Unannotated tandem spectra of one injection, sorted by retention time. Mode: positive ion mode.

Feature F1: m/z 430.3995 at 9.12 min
311.379 : 100
412.327 : 99
413.306 : 91
343.282 : 77
372.188 : 55
325.225 : 52
320.974 : 46
340.374 : 38
342.264 : 37
371.322 : 34
421.854 : 32
341.147 : 31
318.881 : 27
354.242 : 27
310.230 : 26
422.846 : 24
117.131 : 17
398.413 : 16
227.167 : 15
403.431 : 14
361.228 : 14
127.150 : 13
319.919 : 12
374.304 : 12
305.252 : 12
209.209 : 11
386.059 : 11
380.868 : 10
142.096 : 10
150.991 : 10
181.043 : 9
109.036 : 9
384.216 : 8
299.281 : 8
344.210 : 8
163.192 : 8

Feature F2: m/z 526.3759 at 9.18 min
508.410 : 100
507.408 : 32
184.086 : 24
185.072 : 11
186.082 : 5
506.422 : 4

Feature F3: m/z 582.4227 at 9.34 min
524.380 : 100
565.354 : 33
526.302 : 28
283.348 : 10
354.194 : 6
527.316 : 5
498.469 : 5
523.447 : 5
525.272 : 4
284.254 : 3
465.372 : 3
501.242 : 2

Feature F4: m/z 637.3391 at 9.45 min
353.187 : 100
581.297 : 60
581.224 : 57
525.171 : 28
165.031 : 16
297.125 : 14
393.086 : 14
525.236 : 13
241.062 : 7
337.024 : 6
469.115 : 4
526.287 : 3
147.117 : 3
229.100 : 2

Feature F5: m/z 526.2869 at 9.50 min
465.235 : 100
526.288 : 75
167.980 : 24
184.073 : 13
104.107 : 5
483.246 : 5
185.077 : 5
482.378 : 4
185.990 : 2

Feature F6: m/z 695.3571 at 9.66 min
677.500 : 100
637.347 : 91
620.847 : 55
613.376 : 49
651.580 : 40
307.072 : 38
631.757 : 32
517.576 : 30
571.354 : 28
451.317 : 27
552.349 : 27
184.100 : 24
635.386 : 24
619.385 : 23
542.453 : 22
678.659 : 22
387.371 : 20
170.134 : 19
665.094 : 19
505.440 : 18
634.457 : 16
604.615 : 16
551.520 : 15
661.693 : 14
597.939 : 14
621.714 : 14
589.459 : 13
639.017 : 13
339.170 : 13
660.609 : 13
457.153 : 13
596.413 : 12
283.041 : 12
595.271 : 11
591.283 : 11
331.349 : 10

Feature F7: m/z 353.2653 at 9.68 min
335.354 : 100
266.238 : 46
317.316 : 22
109.100 : 16
287.267 : 14
295.238 : 12
165.186 : 11
336.244 : 11
293.265 : 10
183.187 : 10
209.200 : 9
150.986 : 9
233.771 : 9
277.281 : 8
311.318 : 8
281.249 : 8
270.756 : 7
294.324 : 7
325.289 : 7
224.107 : 6
248.120 : 6
157.204 : 5
230.242 : 5
289.274 : 5
321.357 : 5
283.317 : 4
251.272 : 4
97.111 : 4
234.797 : 4
123.942 : 4
125.125 : 3
238.104 : 3
297.361 : 3
174.192 : 3
284.110 : 3
205.015 : 2

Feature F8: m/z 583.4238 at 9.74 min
565.481 : 100
525.534 : 58
523.377 : 41
566.504 : 40
527.300 : 39
524.777 : 33
219.143 : 25
215.090 : 24
501.189 : 22
539.147 : 22
453.293 : 21
564.733 : 17
498.063 : 17
509.278 : 17
467.418 : 17
468.261 : 15
571.862 : 14
551.544 : 13
520.319 : 13
547.249 : 13
507.286 : 10
440.264 : 10
478.287 : 10
555.720 : 10
319.214 : 10
418.237 : 9
496.497 : 9
491.397 : 9
347.335 : 9
483.340 : 9
311.377 : 8
457.296 : 8
479.306 : 8
394.071 : 8
470.185 : 7
495.559 : 7

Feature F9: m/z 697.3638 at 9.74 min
637.305 : 100
638.309 : 39
128.954 : 27
639.428 : 10
184.073 : 9
672.841 : 8
444.699 : 8
460.511 : 7
670.756 : 7
103.985 : 7
517.191 : 7
164.009 : 6

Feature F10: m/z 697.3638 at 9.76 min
637.324 : 100
638.417 : 56
679.396 : 18
639.508 : 17
612.266 : 17
615.140 : 15
680.496 : 9
573.484 : 8
653.334 : 8
613.227 : 6
661.286 : 5
623.411 : 5
511.471 : 4
465.379 : 4
654.488 : 4
607.602 : 3
440.315 : 3
581.348 : 3
551.499 : 3
616.115 : 3
610.675 : 3
577.693 : 3
667.065 : 3
341.105 : 3
398.413 : 3
687.011 : 2
599.601 : 2
568.699 : 2
532.839 : 2
665.738 : 2
559.552 : 2
227.252 : 2
479.476 : 2
626.482 : 2
291.257 : 2

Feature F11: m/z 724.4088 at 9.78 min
664.351 : 100
639.317 : 80
642.070 : 46
184.138 : 43
706.511 : 42
637.335 : 39
650.500 : 32
598.510 : 30
707.544 : 29
665.446 : 28
643.568 : 28
666.444 : 26
642.833 : 25
667.439 : 24
685.592 : 21
597.342 : 20
471.968 : 17
291.287 : 17
692.543 : 15
661.532 : 14
705.411 : 14
601.308 : 13
549.326 : 13
680.570 : 12
626.595 : 12
689.545 : 11
640.323 : 10
577.566 : 10
594.559 : 10
687.903 : 10
600.443 : 9
580.464 : 9
697.533 : 9
546.511 : 9
651.467 : 9
649.633 : 9

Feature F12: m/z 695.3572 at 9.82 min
637.404 : 100
677.356 : 83
635.448 : 53
613.436 : 49
575.557 : 35
571.505 : 33
612.784 : 32
609.983 : 29
614.399 : 25
621.393 : 23
678.523 : 22
649.477 : 18
619.269 : 18
634.699 : 18
453.274 : 18
611.228 : 17
663.691 : 16
597.561 : 15
591.679 : 15
471.364 : 14
647.596 : 13
651.459 : 12
592.382 : 12
553.194 : 12
639.031 : 12
572.295 : 11
674.523 : 11
579.466 : 10
184.202 : 10
552.320 : 10
531.112 : 10
383.427 : 10
686.860 : 9
378.465 : 9
458.529 : 9
555.209 : 9

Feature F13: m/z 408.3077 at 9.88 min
250.178 : 100
266.172 : 61
267.176 : 42
248.162 : 31
334.270 : 29
249.166 : 19
178.120 : 18
408.303 : 17
221.175 : 17
164.105 : 13
94.026 : 12
268.177 : 11
206.152 : 11
150.089 : 9
136.073 : 8
192.137 : 7
137.018 : 6
390.300 : 6
122.057 : 4
203.004 : 4
119.925 : 3
321.817 : 3
179.826 : 3
323.913 : 3
107.073 : 3
171.826 : 3
126.963 : 3
321.794 : 3

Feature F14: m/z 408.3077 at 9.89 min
250.185 : 100
221.155 : 90
266.171 : 73
362.318 : 67
249.159 : 31
220.157 : 22
222.162 : 22
334.297 : 11
248.206 : 11
267.154 : 6
294.129 : 6
406.349 : 5
390.422 : 3
268.238 : 3
391.392 : 2

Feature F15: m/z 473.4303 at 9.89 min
244.205 : 100
173.148 : 48
209.182 : 27
228.226 : 26
286.294 : 21
226.200 : 18
191.154 : 15
198.162 : 14
163.122 : 14
131.149 : 13
149.152 : 10
314.353 : 10
208.210 : 9
227.226 : 8
181.139 : 7
147.108 : 6
315.319 : 6
340.309 : 6
107.097 : 5
417.187 : 5
175.187 : 5
271.226 : 5
133.132 : 3
211.202 : 3
391.192 : 3
109.053 : 2
135.114 : 2
121.076 : 2
245.191 : 2
455.406 : 2
111.045 : 2
386.166 : 2
105.091 : 2

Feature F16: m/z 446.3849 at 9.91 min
128.953 : 100
175.044 : 97
376.459 : 39
431.414 : 38
336.203 : 37
115.881 : 35
120.974 : 34
111.884 : 32
92.986 : 31

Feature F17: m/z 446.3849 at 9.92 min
430.185 : 100
386.393 : 81
429.311 : 71
428.469 : 40
361.132 : 30
388.441 : 25
297.310 : 24
244.119 : 20
312.161 : 15
364.036 : 15
411.328 : 12
358.251 : 12
437.817 : 12
245.292 : 12
403.088 : 9
341.218 : 7
305.254 : 7
346.198 : 7
191.131 : 7
302.997 : 7
259.123 : 7
352.185 : 7
362.942 : 7
174.110 : 6
329.996 : 6
371.292 : 6
431.211 : 6
288.178 : 5
325.173 : 5
389.296 : 5
228.161 : 5
440.974 : 5
402.086 : 5
211.256 : 5
223.149 : 5
132.109 : 4

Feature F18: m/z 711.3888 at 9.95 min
653.367 : 100
652.696 : 20
369.129 : 15
651.498 : 10
626.331 : 6
447.231 : 5
693.667 : 3
608.388 : 3
629.595 : 3
597.286 : 3
355.096 : 2
692.958 : 2

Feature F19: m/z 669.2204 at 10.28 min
613.205 : 100
651.318 : 71
609.373 : 48
611.338 : 45
587.210 : 27
652.487 : 22
584.282 : 20
626.286 : 18
361.238 : 17
369.237 : 16
571.307 : 15
637.475 : 15
389.184 : 14
507.517 : 14
463.343 : 13
625.124 : 13
666.477 : 12
610.455 : 12
569.270 : 11
597.333 : 10
585.520 : 10
586.498 : 10
577.497 : 10
283.342 : 9
633.277 : 9
593.486 : 9
667.346 : 7
311.349 : 7
572.649 : 7
583.406 : 7
581.569 : 7
558.706 : 6
303.989 : 6
559.341 : 6
608.355 : 6
557.254 : 6

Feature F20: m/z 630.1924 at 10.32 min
510.327 : 100
545.166 : 71
373.186 : 68
447.138 : 67
612.705 : 59
372.230 : 54
571.472 : 44
357.143 : 43
613.497 : 40
611.571 : 37
548.076 : 26
572.491 : 25
371.058 : 25
223.111 : 24
225.143 : 22
595.368 : 20
569.450 : 18
414.966 : 14
570.378 : 14
356.023 : 10
567.547 : 10
512.290 : 10
377.330 : 9
445.145 : 9
594.355 : 9
586.150 : 9
208.998 : 9
242.928 : 9
355.191 : 8
423.032 : 8
546.175 : 8
485.347 : 8
589.445 : 8
488.427 : 8
275.257 : 8
587.224 : 8

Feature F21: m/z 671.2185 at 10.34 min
549.478 : 100
653.222 : 46
611.317 : 44
586.235 : 42
589.269 : 37
613.083 : 23
419.471 : 22
610.301 : 13
614.130 : 12
569.390 : 10
553.496 : 9
615.230 : 9
571.467 : 8
627.315 : 8
573.605 : 7
587.184 : 7
639.530 : 6
551.415 : 6
513.518 : 6
390.414 : 6
579.675 : 6
369.362 : 6
399.132 : 5
597.595 : 5
512.672 : 5
495.575 : 5
547.581 : 5
588.487 : 5
581.291 : 5
635.219 : 5
463.306 : 4
643.472 : 4
439.479 : 4
425.889 : 4
184.030 : 4
641.602 : 4

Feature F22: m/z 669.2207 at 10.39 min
128.953 : 100
369.181 : 99
164.920 : 83
613.270 : 78
557.209 : 70
651.387 : 69
325.140 : 66
611.391 : 42
637.453 : 40
387.150 : 40
417.954 : 34
636.237 : 34
318.218 : 33
196.802 : 32
389.261 : 32
344.160 : 32
307.133 : 31
374.399 : 31
455.142 : 28
178.824 : 27
296.275 : 26
368.900 : 26
194.028 : 26
110.845 : 24

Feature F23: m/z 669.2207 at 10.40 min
651.410 : 100
613.193 : 51
611.405 : 23
587.218 : 18
584.170 : 17
637.393 : 9
463.350 : 9
661.148 : 8
369.152 : 7
609.258 : 7
585.141 : 6
295.082 : 5
488.397 : 5
387.369 : 5
610.270 : 5
571.432 : 4
389.307 : 4
622.258 : 4
325.082 : 4
638.037 : 4
489.453 : 4
557.301 : 4
625.356 : 4
563.360 : 3
607.438 : 3
307.157 : 3
165.119 : 3
533.354 : 3
357.305 : 3
361.258 : 3
296.207 : 3
633.785 : 3
413.212 : 3
537.596 : 3
652.491 : 3
422.389 : 2

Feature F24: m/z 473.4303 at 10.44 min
244.153 : 100
228.177 : 88
286.258 : 79
198.151 : 37
173.184 : 35
227.161 : 27
163.116 : 23
314.281 : 23
226.156 : 18
181.128 : 17
417.236 : 17
209.255 : 17
315.327 : 16
340.314 : 15
271.240 : 13
175.091 : 13
193.162 : 12
211.260 : 10
191.139 : 9
131.059 : 8
149.114 : 6
359.324 : 6
208.178 : 5
455.279 : 5
245.166 : 4
386.214 : 4
121.032 : 4
111.062 : 3
464.826 : 3
415.039 : 3
147.194 : 3
133.113 : 3
109.115 : 3
242.792 : 3
413.127 : 3
135.143 : 2

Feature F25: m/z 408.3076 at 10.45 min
250.215 : 100
362.353 : 85
221.210 : 84
266.205 : 45
249.199 : 44
220.192 : 25
294.261 : 21
222.250 : 16
321.363 : 9
376.432 : 8
334.401 : 7
348.281 : 7
391.406 : 6
399.844 : 4
366.371 : 4
295.240 : 3
327.023 : 3
323.221 : 3
363.181 : 3
251.315 : 3
364.258 : 2
372.797 : 2
146.189 : 2
254.298 : 2

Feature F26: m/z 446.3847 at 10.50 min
430.073 : 100
428.483 : 66
429.238 : 53
360.922 : 48
386.174 : 42
164.988 : 29
327.044 : 22
343.082 : 21
166.052 : 19
341.983 : 18
388.226 : 16
383.266 : 15
387.116 : 13
418.659 : 11
319.315 : 11
437.839 : 11
362.110 : 10
341.228 : 9
245.230 : 9
334.098 : 9
371.217 : 9
370.088 : 9
372.364 : 9
411.399 : 8
388.948 : 8
277.262 : 8
227.276 : 7
225.183 : 7
427.334 : 7
365.044 : 7
414.365 : 7
203.969 : 7
235.199 : 6
302.198 : 6
212.108 : 6
163.100 : 5

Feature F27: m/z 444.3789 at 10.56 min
427.211 : 100
311.194 : 99
426.393 : 68
386.166 : 58
385.196 : 41
359.240 : 36
312.267 : 35
412.184 : 30
428.122 : 29
341.880 : 28
409.256 : 27
389.112 : 22
285.200 : 21
400.962 : 20
334.268 : 18
278.071 : 17
429.207 : 16
186.203 : 16
306.229 : 16
325.369 : 15
381.078 : 12
356.123 : 11
368.340 : 11
225.039 : 10
294.261 : 9
333.265 : 9
362.920 : 9
374.263 : 8
308.023 : 8
387.191 : 8
283.088 : 7
303.018 : 7
395.270 : 7
136.943 : 6
257.255 : 6
414.411 : 6

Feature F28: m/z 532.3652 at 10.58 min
128.953 : 100
473.299 : 100
277.213 : 48
476.313 : 42
510.284 : 39
500.884 : 36
105.130 : 30

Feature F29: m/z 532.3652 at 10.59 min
515.413 : 100
514.466 : 72
513.543 : 34
496.519 : 32
447.471 : 28
473.348 : 25
495.467 : 18
450.778 : 15
403.335 : 13
474.472 : 12
497.383 : 12
472.371 : 11
446.773 : 11
429.870 : 9
442.843 : 8
433.239 : 8
412.364 : 7
371.261 : 7
477.456 : 7
445.342 : 7
274.310 : 7
388.286 : 6
362.172 : 6
417.459 : 6
469.310 : 6
415.384 : 6
291.316 : 6
471.340 : 6
345.212 : 6
478.430 : 6
489.440 : 5
434.503 : 5
475.366 : 5
510.192 : 5
356.280 : 5
387.331 : 5

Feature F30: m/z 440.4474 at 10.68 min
422.370 : 100
423.394 : 80
358.058 : 23
382.332 : 19
381.298 : 19
432.114 : 14
380.203 : 13
384.341 : 12
405.365 : 10
421.466 : 10
360.125 : 9
404.317 : 9
356.175 : 8
367.363 : 8
383.164 : 7
297.042 : 7
230.044 : 7
338.357 : 7
371.400 : 7
424.360 : 7
314.267 : 6
366.449 : 6
309.331 : 6
394.381 : 6
181.211 : 6
351.244 : 6
408.419 : 6
353.418 : 5
397.277 : 5
308.251 : 5
350.359 : 5
135.178 : 4
365.431 : 4
398.387 : 4
262.290 : 4
352.400 : 4

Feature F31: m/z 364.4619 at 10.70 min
347.290 : 100
346.365 : 92
336.363 : 43
328.306 : 30
304.318 : 25
185.165 : 24
308.235 : 22
203.051 : 20
356.371 : 18
329.399 : 13
309.264 : 12
348.423 : 12
149.147 : 11
205.177 : 11
250.078 : 10
282.282 : 10
258.176 : 9
150.194 : 8
194.141 : 7
350.281 : 7
266.262 : 7
154.890 : 7
305.326 : 7
175.077 : 7
137.140 : 6
105.119 : 6
262.259 : 5
355.730 : 5
274.118 : 5
297.278 : 5
292.291 : 5
252.215 : 4
113.081 : 4
306.887 : 4
139.032 : 4
281.279 : 4

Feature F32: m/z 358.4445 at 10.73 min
340.299 : 100
241.775 : 47
314.972 : 44
270.073 : 32
219.125 : 31
197.052 : 29
273.904 : 28
213.260 : 24
298.271 : 22
313.275 : 19
287.212 : 18
245.196 : 14
301.118 : 12
266.265 : 11
271.284 : 10
162.928 : 8

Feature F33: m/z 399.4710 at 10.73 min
213.054 : 100
199.073 : 20
214.058 : 12
296.295 : 10
358.445 : 6
311.292 : 4
299.163 : 4
310.310 : 4
353.317 : 4
381.319 : 4
98.984 : 3
325.079 : 2
143.010 : 2
361.346 : 2
150.932 : 2

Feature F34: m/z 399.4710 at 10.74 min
299.164 : 100
381.375 : 28
199.011 : 23
296.334 : 13
255.184 : 9
311.288 : 8
353.351 : 6
382.278 : 5
343.214 : 3
300.211 : 3
213.185 : 2
325.232 : 2
287.187 : 2
301.282 : 2

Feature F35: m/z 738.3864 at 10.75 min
548.259 : 100
679.543 : 21
720.690 : 14
455.359 : 13
680.686 : 9
721.669 : 8
184.150 : 7
454.422 : 6
678.344 : 6
719.752 : 5
417.432 : 4
229.162 : 4
708.504 : 3
706.711 : 3
549.170 : 3
618.551 : 3
640.713 : 3
418.480 : 3
333.293 : 3
555.396 : 3
579.264 : 3
520.361 : 3
473.972 : 3
692.529 : 3
385.303 : 2
465.435 : 2
656.294 : 2
302.274 : 2
651.642 : 2
267.239 : 2
323.264 : 2
456.406 : 2

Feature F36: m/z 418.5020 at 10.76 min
358.445 : 100
376.456 : 45
377.459 : 12

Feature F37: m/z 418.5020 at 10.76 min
358.379 : 100
376.338 : 15
359.392 : 13
377.364 : 3
401.311 : 2

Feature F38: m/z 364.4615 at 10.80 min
346.411 : 100
347.195 : 70
329.341 : 34
306.979 : 28
308.352 : 24
345.782 : 21
272.337 : 18
306.050 : 17
320.153 : 16
136.004 : 15
333.210 : 13
278.166 : 13
195.093 : 11
205.910 : 11
265.315 : 11
203.219 : 10
262.222 : 10
290.348 : 10
293.131 : 9
247.281 : 9
282.932 : 9
286.179 : 9
250.242 : 8
243.150 : 7
252.252 : 7
277.282 : 7
256.161 : 7
348.140 : 6
123.134 : 6
280.224 : 6
328.271 : 5
211.264 : 5
240.205 : 5
150.025 : 4
322.377 : 4
299.191 : 4

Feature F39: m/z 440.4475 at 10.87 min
423.333 : 100
422.340 : 70
384.367 : 29
381.151 : 27
382.300 : 26
399.337 : 19
359.090 : 17
383.268 : 16
353.285 : 13
354.978 : 13
380.166 : 12
371.156 : 10
431.815 : 9
335.177 : 8
396.154 : 8
358.104 : 7
428.892 : 7
233.146 : 6
367.336 : 6
272.002 : 6
326.261 : 6
398.257 : 6
342.278 : 6
139.027 : 6
385.061 : 6
196.105 : 5
252.195 : 5
395.245 : 5
366.269 : 5
193.167 : 4
357.316 : 4
248.011 : 4
314.887 : 4
257.094 : 4
310.254 : 4
283.154 : 4

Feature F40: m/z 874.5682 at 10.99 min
856.711 : 100
789.571 : 79
792.376 : 78
857.796 : 53
601.676 : 48
816.822 : 45
793.286 : 41
814.601 : 36
815.546 : 36
575.666 : 33
577.605 : 31
840.805 : 22
734.498 : 22
568.469 : 20
590.208 : 19
790.335 : 18
817.939 : 17
730.840 : 17
662.582 : 16
797.667 : 15
707.693 : 15
830.681 : 14
822.701 : 14
831.321 : 13
829.681 : 12
788.893 : 12
486.569 : 11
653.415 : 11
645.439 : 10
184.201 : 10
621.864 : 10
656.744 : 9
706.960 : 9
569.120 : 9
347.204 : 8
839.687 : 8

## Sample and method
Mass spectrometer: LTQ Velos ETD
Sample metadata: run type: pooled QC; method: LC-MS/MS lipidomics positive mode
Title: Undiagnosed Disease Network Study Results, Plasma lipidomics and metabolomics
